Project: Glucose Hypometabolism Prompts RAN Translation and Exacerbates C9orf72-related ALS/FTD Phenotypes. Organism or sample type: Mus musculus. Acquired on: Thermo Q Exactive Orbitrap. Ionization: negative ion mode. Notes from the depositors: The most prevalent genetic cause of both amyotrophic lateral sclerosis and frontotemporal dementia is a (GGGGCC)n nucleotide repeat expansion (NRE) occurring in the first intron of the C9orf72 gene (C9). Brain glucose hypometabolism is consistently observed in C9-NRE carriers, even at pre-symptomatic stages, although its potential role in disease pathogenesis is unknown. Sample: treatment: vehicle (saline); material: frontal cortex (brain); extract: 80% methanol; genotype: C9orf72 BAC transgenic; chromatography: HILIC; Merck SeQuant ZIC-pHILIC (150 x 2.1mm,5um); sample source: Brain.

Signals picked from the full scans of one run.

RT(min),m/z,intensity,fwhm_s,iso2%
11.25,250.056,4.0e4,12,-
11.25,490.094,4.0e4,15,-
11.27,175.039,2.6e5,15,-
11.27,374.041,2.5e5,18,-
11.27,234.991,2.5e5,18,-
11.27,146.035,2.4e5,8,-
11.27,522.087,1.9e5,11,-
11.27,330.063,1.7e5,11,-
11.27,349.041,1.6e5,13,-
11.27,330.979,1.5e5,19,-
11.27,169.087,8.6e4,48,-
11.27,337.089,8.1e4,7,-
11.27,493.108,7.6e4,8,-
11.27,89.763,3.7e4,11,-
11.27,526.072,3.6e4,9,-
11.29,320.062,2.1e5,9,-
11.29,145.804,1.7e5,12,-
11.29,146.289,1.3e5,9,-
11.29,351.079,1.3e5,13,-
11.29,100.040,7.3e4,17,-
11.29,166.051,5.7e4,46,-
11.29,373.021,2.7e4,9,-
11.31,375.002,2.5e5,9,-
11.31,293.099,1.7e5,8,-
11.31,201.021,1.5e5,14,-
11.31,244.013,8.9e4,8,-
11.31,419.009,8.6e4,12,-
11.31,331.046,8.4e4,11,-
11.31,331.055,8.3e4,11,-
11.31,357.027,7.3e4,14,-
11.33,113.024,2.6e5,25,-
11.33,127.003,1.2e5,39,-
11.33,438.022,1.1e5,11,-
11.33,362.050,1.0e5,11,-
11.33,152.035,8.7e4,9,-
11.33,278.002,8.6e4,20,-
11.33,257.028,8.4e4,14,-
11.33,129.032,7.4e4,17,-
11.33,377.053,6.3e4,13,-
11.33,138.031,4.0e4,18,-
11.33,87.766,3.1e4,13,-
11.35,146.060,9.0e4,9,-
11.35,389.012,6.1e4,7,-
11.35,812.266,3.5e4,11,-
11.35,86.000,3.3e4,14,-
11.37,393.048,2.3e5,19,-
11.37,634.153,1.2e5,8,-
11.37,354.064,8.1e4,11,-
11.37,300.039,7.8e4,11,-
11.37,337.062,7.3e4,15,-
11.37,127.998,3.4e4,27,-
11.37,126.056,3.0e4,12,-
11.39,202.072,2.6e5,11,-
11.39,174.708,1.9e5,15,-
11.39,193.035,1.6e5,19,-
11.39,238.020,1.6e5,20,-
11.39,265.020,9.3e4,12,-
11.39,234.033,6.6e4,13,-
11.39,665.213,6.2e4,9,-
11.39,514.996,5.3e4,12,-
11.39,390.035,2.4e4,9,-
11.41,321.087,1.4e5,21,-
11.41,175.051,1.1e5,13,-
11.41,175.005,8.8e4,8,-
11.41,89.027,3.8e4,7,-
11.43,487.099,2.1e5,9,-
11.43,725.235,7.1e4,6,-
11.43,392.051,5.6e4,19,-
11.43,503.161,4.4e4,12,-
11.43,478.131,2.3e4,6,-
11.44,132.023,2.6e5,11,-
11.44,301.065,2.5e5,7,-
11.44,356.975,2.1e5,9,-
11.44,330.044,2.1e5,7,-
11.44,161.045,1.9e5,7,-
11.46,391.032,1.2e5,13,-
11.46,620.137,9.0e4,10,-
11.46,441.051,6.4e4,7,-
11.46,272.054,5.4e4,9,-
11.46,232.979,5.0e4,9,-
11.46,563.182,4.6e4,13,-
11.46,172.061,4.4e4,10,-
11.46,218.030,4.0e4,10,-
11.48,207.051,1.8e5,522,-
11.48,132.021,1.3e5,14,-
11.48,229.998,5.4e4,12,-
11.48,95.025,5.3e4,5,-
11.48,429.058,5.2e4,5,-
11.48,158.046,4.6e4,7,-
11.48,96.987,3.6e4,5,-
11.50,362.077,2.0e5,12,-
11.50,144.030,9.5e4,34,-
11.50,295.003,8.9e4,8,-
11.50,96.009,8.8e4,31,-
11.50,316.048,7.3e4,7,-
11.50,121.039,6.8e4,6,-
11.50,154.014,6.7e4,15,-
11.50,141.030,5.5e4,29,-
11.50,131.071,5.1e4,25,-
11.50,286.060,2.7e4,6,-
11.50,449.104,2.1e4,7,-
11.52,766.107,2.2e5,13,-
11.52,265.067,1.2e5,8,-
11.52,179.118,7.2e4,5,-
11.52,156.066,6.8e4,33,-
11.52,220.028,6.3e4,7,-
11.52,151.061,6.2e4,34,-
11.52,258.074,4.6e4,8,-
11.54,346.984,2.7e5,10,-
11.54,418.069,2.2e5,11,-
11.54,71.014,2.1e5,28,-
11.54,390.070,1.6e5,8,-
11.54,154.012,1.3e5,12,-
11.54,275.088,1.1e5,10,-
11.54,131.823,9.4e4,11,-
11.54,267.072,8.5e4,10,-
11.54,163.024,8.3e4,8,-
11.54,394.098,8.0e4,8,-
11.54,110.981,8.0e4,5,-
11.54,306.047,7.6e4,7,-
11.54,230.007,7.4e4,11,-
11.54,303.023,6.5e4,7,-
11.54,460.025,6.3e4,7,-
11.54,185.082,6.3e4,24,-
11.54,440.051,6.2e4,10,-
11.54,118.023,6.1e4,5,-
11.54,372.060,5.9e4,7,-
11.54,378.072,5.8e4,12,-
11.54,320.079,5.7e4,4,-
11.54,442.069,4.8e4,7,-
11.54,119.025,4.4e4,31,-
11.54,110.954,3.7e4,11,-
11.54,99.045,2.5e4,13,-
11.56,231.135,2.5e5,10,-
11.56,302.099,2.1e5,14,-
11.56,98.025,2.0e5,42,-
11.56,175.087,1.8e5,7,-
11.56,174.965,1.8e5,8,-
11.56,372.980,1.3e5,7,-
11.56,285.979,1.3e5,8,-
11.56,125.024,1.2e5,30,-
11.56,192.988,1.2e5,10,-
11.56,314.994,1.2e5,7,-
11.56,310.963,1.1e5,10,-
11.56,442.971,8.8e4,11,-
11.56,190.959,8.7e4,8,-
11.56,283.944,7.8e4,5,-
11.56,171.102,7.2e4,5,-
11.56,244.959,6.2e4,5,-
11.56,125.899,5.9e4,5,-
11.56,377.997,5.8e4,8,-
11.56,429.036,5.7e4,8,-
11.56,356.952,5.6e4,6,-
11.56,421.023,5.2e4,7,-
11.56,208.018,5.1e4,21,-
11.56,399.978,4.9e4,6,-
11.56,222.062,4.6e4,11,-
11.58,342.911,2.6e5,7,-
11.58,386.097,1.7e5,8,-
11.58,395.063,1.7e5,11,-
11.58,189.962,1.3e5,8,-
11.58,229.083,1.0e5,10,-
11.58,159.030,8.2e4,16,-
11.58,377.011,8.2e4,7,-
11.58,251.052,7.6e4,22,-
11.58,399.009,7.4e4,7,-
11.58,312.093,6.5e4,14,-
11.58,128.030,5.1e4,14,-
11.58,190.007,5.1e4,10,-
11.58,261.060,2.7e4,10,-
11.60,397.079,2.6e5,11,-
11.60,379.068,2.5e5,12,-
11.60,161.009,2.0e5,13,-
11.60,132.038,1.7e5,13,-
11.60,299.034,1.7e5,7,-
11.60,361.007,1.2e5,10,-
11.60,366.108,1.2e5,11,-
11.60,344.968,1.2e5,10,-
11.60,300.997,1.1e5,10,-
11.60,341.051,1.1e5,13,-
11.60,326.906,9.7e4,10,-
11.60,267.939,9.7e4,10,-
11.60,269.088,9.0e4,14,-
11.60,221.066,8.7e4,31,-
11.60,333.004,8.2e4,8,-
11.60,123.020,8.1e4,45,-
11.60,268.936,8.0e4,6,-
11.60,394.067,7.4e4,6,-
11.60,321.022,7.1e4,8,-
11.60,360.922,6.6e4,7,-
11.60,192.033,5.8e4,14,-
11.60,120.012,4.9e4,17,-
11.60,426.986,4.5e4,5,-
11.60,300.955,4.0e4,6,-
11.60,294.029,3.5e4,14,-
11.60,362.979,3.2e4,8,-
11.60,388.975,3.1e4,6,-
11.62,278.034,1.8e5,21,-
11.62,239.067,1.7e5,7,-
11.62,580.122,1.4e5,8,-
